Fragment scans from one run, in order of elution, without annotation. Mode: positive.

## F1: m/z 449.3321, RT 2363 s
101.075/155
109.074/238
119.031/146
123.890/162
128.951/193
136.994/144
213.156/163
224.976/172
228.762/134
235.923/140
241.874/142
254.998/269
260.985/225
261.122/139
281.987/157
298.954/156
332.707/140
337.017/229
338.867/137
372.258/134
393.082/999
405.224/201
409.784/333
444.691/149

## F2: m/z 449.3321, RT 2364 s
163.073/22
169.141/28
239.108/21
327.336/24
331.294/21
363.953/23
380.408/29
389.117/101
391.151/24
393.100/999
394.252/22
405.284/80
413.411/45
431.332/415
432.444/91
433.137/64
440.428/44
441.054/22

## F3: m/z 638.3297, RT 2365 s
128.952/49
152.073/53
194.125/48
269.803/62
284.324/55
290.293/57
300.285/53
321.111/49
351.275/55
376.750/54
394.080/100
395.089/83
423.938/71
432.174/86
433.181/90
526.180/152
527.179/322
528.307/56
582.237/165
583.242/999
601.806/62

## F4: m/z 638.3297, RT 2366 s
177.085/25
210.962/27
231.103/25
311.215/65
325.231/37
346.358/31
357.259/30
369.272/52
393.345/29
401.132/24
411.369/81
423.445/35
432.118/59
433.201/98
440.900/57
446.062/36
477.265/26
517.353/119
519.136/27
527.245/76
553.951/90
556.483/32
557.881/45
567.831/47
579.432/157
582.382/182
583.340/999
585.707/30
590.508/24
596.217/35
597.398/70
603.643/26
609.554/24
621.277/102
622.443/447
624.559/24

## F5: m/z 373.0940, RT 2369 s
111.043/87
169.081/41
187.094/276
197.034/32
225.035/32
246.958/141
247.886/29
250.215/33
267.995/44
268.992/135
270.969/32
283.259/144
284.261/64
285.006/255
286.006/142
287.003/999
301.054/64
346.869/35
357.063/739

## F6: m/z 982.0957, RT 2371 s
337.244/99
357.097/223
414.037/116
430.277/115
431.156/113
603.488/116
608.621/116
740.463/187
760.692/100
768.548/165
771.702/114
785.868/106
816.103/101
835.623/135
841.797/105
852.473/107
861.533/189
862.626/215
866.637/101
877.856/130
884.557/103
886.223/250
894.717/144
896.612/324
900.545/105
921.666/109
922.694/457
923.473/165
937.807/99
944.699/122
945.678/120
946.771/102
963.749/387
965.035/999
965.817/106
973.101/136

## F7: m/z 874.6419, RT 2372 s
184.028/60
506.363/41
563.514/27
590.342/74
592.099/34
597.521/30
615.778/31
618.171/93
646.570/28
669.311/27
672.432/24
674.525/28
676.528/24
689.651/999
690.324/95
723.606/25
724.619/31
731.542/37
754.608/28
759.637/37
785.570/39
787.600/361
788.844/54
789.587/192
792.993/59
814.798/67
815.697/243
829.509/57
832.411/53
836.675/75
838.208/24
838.855/26
842.752/61
856.041/97
856.767/382
857.709/32

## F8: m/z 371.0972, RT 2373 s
111.043/45
116.967/203
118.982/29
129.053/29
149.043/49
159.013/22
195.033/910
266.995/203
268.946/61
268.975/40
281.048/45
285.006/999
299.058/44
310.992/51
329.004/36
339.036/32
355.065/636

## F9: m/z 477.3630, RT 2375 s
128.937/44
134.948/55
155.061/81
211.179/32
220.953/34
225.160/58
264.185/62
267.138/32
287.217/47
294.854/40
334.283/41
345.349/38
355.958/43
357.308/55
359.125/62
360.133/45
361.174/35
369.093/46
370.206/63
373.957/37
377.766/43
391.992/183
395.321/105
406.287/51
414.201/45
415.284/119
417.278/592
419.311/144
431.390/146
434.313/139
441.471/144
447.026/38
459.136/999
460.280/776
467.842/33
469.075/137

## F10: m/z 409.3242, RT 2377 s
113.071/52
125.100/51
153.056/90
165.171/39
177.155/58
184.958/34
191.215/61
209.111/41
227.204/85
247.127/32
266.156/54
271.125/35
279.280/39
288.278/71
289.092/92
294.277/42
295.307/98
306.371/48
308.290/57
321.241/39
332.057/42
348.245/49
349.237/447
351.161/214
352.755/80
361.326/48
365.414/67
366.042/40
367.244/41
377.342/130
380.393/68
382.279/104
389.228/34
391.388/999
392.266/199
394.304/103

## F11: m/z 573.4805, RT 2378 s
91.042/60
91.053/62
93.069/390
95.084/999
97.100/192
107.084/295
109.100/637
111.079/74
111.116/98
121.100/701
123.115/350
125.094/94
133.099/173
135.115/446
137.130/184
148.989/48
149.131/144
151.859/49
161.131/68
163.146/101
237.220/97
243.108/56
573.481/178

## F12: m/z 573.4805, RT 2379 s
121.142/121
149.054/121
175.129/154
227.127/112
237.182/443
263.196/219
264.189/125
311.302/125
317.237/117
319.199/999
325.276/133
385.246/146
429.330/123
441.328/185
455.236/120
462.428/152
475.425/136
476.575/123
487.909/486
489.148/128
491.708/141
499.504/183
513.368/514
514.132/139
515.341/487
516.300/134
517.452/194
527.592/153
528.951/517
529.594/185
537.142/222
544.263/140
555.278/926
556.320/892
557.266/221
565.208/240

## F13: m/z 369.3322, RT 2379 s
95.084/42
97.100/27
109.100/40
111.115/19
123.115/24
125.131/7
137.131/13
149.043/7
151.146/6
277.286/6
295.296/13
313.306/66
324.322/20
327.074/150
369.332/999

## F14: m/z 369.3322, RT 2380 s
97.133/148
109.067/63
111.091/45
123.099/208
125.123/91
141.039/56
147.176/38
179.114/52
191.192/36
201.083/100
233.220/60
243.204/50
250.971/37
257.065/71
259.234/47
267.078/47
269.066/72
277.312/120
281.061/142
285.133/81
293.297/48
295.263/270
307.212/60
309.204/195
311.165/61
313.241/999
324.367/90
324.996/116
327.057/743
328.165/51
333.175/84
334.130/47
337.156/37
351.248/645
352.339/103
353.748/41

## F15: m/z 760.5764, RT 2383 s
183.983/999
281.010/44
282.066/41
283.115/31
429.155/29
431.194/25
478.474/46
496.350/115
503.206/43
504.219/43
505.091/76
522.405/141
575.564/88
619.562/54
675.378/22
702.496/23
742.014/24
742.636/257
743.657/31

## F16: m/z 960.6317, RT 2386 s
286.900/103
608.308/139
619.001/105
671.507/168
687.805/167
690.793/112
720.641/170
732.179/159
771.977/100
782.690/104
783.762/109
790.216/160
796.900/174
798.576/128
807.497/130
810.514/170
818.602/162
840.639/323
844.727/154
851.596/98
860.371/89
873.140/383
874.368/129
875.390/127
897.613/311
901.811/196
902.574/122
903.729/306
916.332/427
917.362/168
930.581/115
934.344/160
939.021/384
941.633/178
942.611/999
943.665/445

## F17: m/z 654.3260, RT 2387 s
297.303/66
302.138/51
313.359/79
324.302/52
347.234/57
348.247/77
352.000/72
353.212/69
354.251/77
369.288/74
370.132/60
384.264/49
401.209/117
402.207/86
402.865/91
417.343/51
447.204/918
448.264/999
469.390/73
542.317/83
549.309/158
567.440/183
569.061/142
592.481/52
594.248/139
595.591/76
596.473/49
597.428/78
598.362/249
599.237/114
609.617/159
611.438/84
618.359/84
636.702/210
637.499/752
638.114/69

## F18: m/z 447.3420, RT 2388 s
99.115/157
134.884/39
141.137/433
189.120/44
191.196/55
235.121/125
237.066/128
250.111/40
267.219/58
289.146/788
293.196/61
303.294/44
305.305/50
307.187/189
308.252/71
321.231/37
335.217/85
347.221/40
359.350/112
362.187/52
384.436/51
387.244/373
389.243/338
391.124/999
391.790/43
393.464/51
403.131/70
404.362/203
405.159/71
411.228/60
418.362/75
429.332/763
430.183/290
431.147/792
432.949/59
438.348/96

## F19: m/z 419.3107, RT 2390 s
71.091/45
85.072/112
127.076/541
141.078/35
148.983/73
261.095/66
275.097/999
289.162/56
293.106/398
307.253/27
401.309/21

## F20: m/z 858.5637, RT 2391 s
184.026/785
185.206/256
469.301/152
511.430/281
521.381/117
522.611/113
549.512/256
576.498/109
603.353/191
643.546/140
664.219/122
673.612/765
676.303/110
691.595/120
707.385/108
726.636/130
729.228/251
744.489/260
755.800/150
759.213/153
771.535/999
773.161/145
784.551/114
794.868/336
798.689/374
799.657/424
802.548/247
814.866/201
815.532/289
816.213/114
822.762/134
824.874/129
826.595/505
833.459/144
840.597/698
841.587/584

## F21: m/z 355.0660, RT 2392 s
103.126/72
131.151/26
175.145/41
255.277/34
267.024/999
268.107/41
285.134/71
299.145/26
337.337/194
338.327/28
339.139/59

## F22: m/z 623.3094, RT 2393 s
117.008/180
147.115/261
148.118/155
159.079/61
184.071/754
185.074/137
215.140/122
216.143/121
217.146/49
223.049/146
224.052/123
244.993/160
245.998/69
246.999/48
271.201/133
272.206/172
273.209/117
279.111/130
280.114/127
281.117/56
321.023/56
322.027/114
323.031/39
336.172/44
377.088/68
378.090/177
379.091/137
433.149/120
434.151/430
435.153/413
454.120/84
455.122/100
510.180/53
511.184/89
567.243/39
623.308/999

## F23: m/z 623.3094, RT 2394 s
184.081/63
216.245/27
242.216/23
271.192/31
272.241/56
273.272/49
279.264/29
335.277/42
336.172/99
337.137/78
434.198/64
435.194/63
455.190/32
509.212/30
510.255/158
511.302/318
525.416/21
538.119/21
563.428/33
565.380/50
566.265/288
567.264/999
568.231/29
593.291/31
605.428/73
606.492/25

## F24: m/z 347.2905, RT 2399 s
93.069/29
95.084/55
107.084/45
109.100/43
119.084/25
121.100/190
123.115/36
133.099/30
135.115/111
137.131/28
147.115/21
149.094/21
149.131/52
151.146/23
161.130/17
163.110/25
163.146/50
175.146/17
177.125/19
177.161/63
189.161/19
191.177/83
203.177/18
205.192/89
217.192/21
219.208/38
221.151/26
235.166/36
249.182/55
263.197/89
265.213/21
277.213/48
291.228/18
297.254/28
315.264/72
347.290/999

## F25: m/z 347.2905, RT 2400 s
121.059/137
123.030/68
135.145/86
137.087/86
149.146/211
151.068/159
163.137/104
165.078/94
175.150/54
177.069/235
181.116/94
189.103/56
191.151/211
195.233/70
205.145/430
207.141/84
209.145/110
217.170/131
219.117/209
221.060/106
231.237/102
233.279/64
235.147/151
237.184/104
241.221/49
249.119/300
251.078/271
263.184/597
265.117/272
273.212/78
277.179/331
287.253/194
291.165/199
297.210/591
315.241/999
329.189/130

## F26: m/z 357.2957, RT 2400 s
115.038/214
266.992/28
267.964/179
267.994/25
268.992/197
270.971/40
285.006/225
286.006/171
287.003/999
288.003/69
316.854/453
326.849/125
338.335/21
339.341/105
341.030/40

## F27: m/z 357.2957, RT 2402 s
113.085/93
114.971/339
133.047/163
167.137/23
199.243/25
227.196/178
245.126/999
267.121/104
268.005/76
269.019/238
283.314/66
296.259/54
297.243/55
301.256/20
315.376/49
321.196/25
325.118/25
339.188/295
340.111/90
341.069/57
348.744/39

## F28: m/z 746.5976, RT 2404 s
183.983/999
185.029/35
339.292/24
364.298/22
390.292/21
427.072/25
508.301/23
547.399/120
561.589/52
605.597/229
634.427/22
649.675/35
661.100/22
684.288/29
686.363/46
687.532/31
702.402/21
703.422/22
709.962/21
728.557/186
729.492/116
737.111/25
738.233/27

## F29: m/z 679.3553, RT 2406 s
172.990/62
184.016/985
185.087/135
197.121/114
279.104/56
309.269/83
310.163/70
423.378/87
447.290/57
471.320/61
491.436/66
536.335/58
537.354/124
547.371/94
559.461/56
561.490/53
580.498/58
592.728/124
593.497/193
602.582/61
603.452/93
604.377/115
607.362/60
609.598/98
613.456/62
615.677/84
618.550/135
620.146/65
620.887/71
635.485/73
637.463/69
644.604/129
647.201/80
660.997/494
661.627/550
662.468/999

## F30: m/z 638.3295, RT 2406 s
91.043/43
103.875/36
138.165/35
224.753/33
331.794/33
332.087/42
393.079/103
394.089/63
435.999/39
449.484/46
474.818/38
525.171/113
526.176/278
553.458/46
581.233/117
582.238/999
603.167/50

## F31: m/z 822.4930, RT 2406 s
184.071/110
219.171/52
343.158/16
386.164/577
604.328/551
639.486/26
822.492/999

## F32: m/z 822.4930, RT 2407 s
386.133/306
604.331/999
763.539/61
804.366/22

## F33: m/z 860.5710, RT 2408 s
92.033/27
100.039/26
160.942/25
161.048/24
180.872/23
184.071/999
185.074/44
193.967/33
196.165/27
207.995/119
237.295/23
264.266/78
304.257/23
410.314/34
437.298/29
477.327/34
489.164/24
576.335/27
626.546/27
639.732/29
715.892/26
773.499/104

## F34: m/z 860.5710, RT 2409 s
184.129/106
264.109/90
481.222/93
510.553/75
518.602/131
536.490/136
561.495/86
570.456/84
576.809/79
578.387/105
582.329/102
624.376/108
653.540/80
675.567/588
684.679/81
687.324/82
698.560/262
711.317/93
736.391/152
737.649/114
741.645/97
742.384/77
758.395/92
759.401/143
773.537/999
775.028/212
800.763/169
802.332/164
804.594/184
818.901/79
822.351/86
825.242/97
834.358/207
842.517/871
843.527/534
844.392/85

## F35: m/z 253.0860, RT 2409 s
95.084/169
97.100/60
105.069/34
108.925/999
109.100/109
113.059/45
116.967/709
123.079/54
123.116/65
126.936/85
128.953/44
132.961/230
135.115/69
137.131/57
138.991/58
150.953/131
150.970/44
151.076/33
168.982/654
192.998/80
195.033/279
196.167/77
211.145/54
217.191/48
229.921/270
235.108/34
235.118/31
235.179/64
235.201/43
239.916/98

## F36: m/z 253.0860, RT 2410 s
125.092/52
127.126/41
133.068/27
156.966/23
174.858/54
177.031/90
192.923/324
194.983/999
197.135/45
207.119/74
210.204/31
210.929/583
217.138/121
235.148/881
236.186/41

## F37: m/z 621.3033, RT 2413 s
271.188/23
335.170/31
377.110/40
433.245/27
453.137/22
509.231/172
565.261/999
565.871/33
591.338/34

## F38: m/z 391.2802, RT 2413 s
71.106/70
113.084/311
148.995/842
167.023/180
261.092/224
279.109/999
373.245/61

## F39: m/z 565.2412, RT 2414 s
271.268/22
321.076/21
335.157/30
371.029/54
423.340/21
453.200/60
509.140/999
510.160/30
535.341/73
546.498/56
547.378/133
548.427/38

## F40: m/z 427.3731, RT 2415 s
99.116/24
101.059/473
111.043/999
129.053/622
147.063/46
165.089/93
203.105/37
210.989/21
269.208/61
384.152/23

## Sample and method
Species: Homo sapiens
Acquired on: LTQ Orbitrap Velos
Preparation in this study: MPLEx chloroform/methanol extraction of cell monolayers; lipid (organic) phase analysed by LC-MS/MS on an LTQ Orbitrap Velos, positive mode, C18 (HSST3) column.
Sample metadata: extract: MPLEx chloroform/methanol, organic phase (lipids); strain: Calu-3; time: 7 h; material: cultured lung cells, lipid extract; treatment: pandemic H1N1 influenza virus (Cal04); method: lipidomics LC-MS/MS, positive mode, C18 column, LTQ Orbitrap Velos
Data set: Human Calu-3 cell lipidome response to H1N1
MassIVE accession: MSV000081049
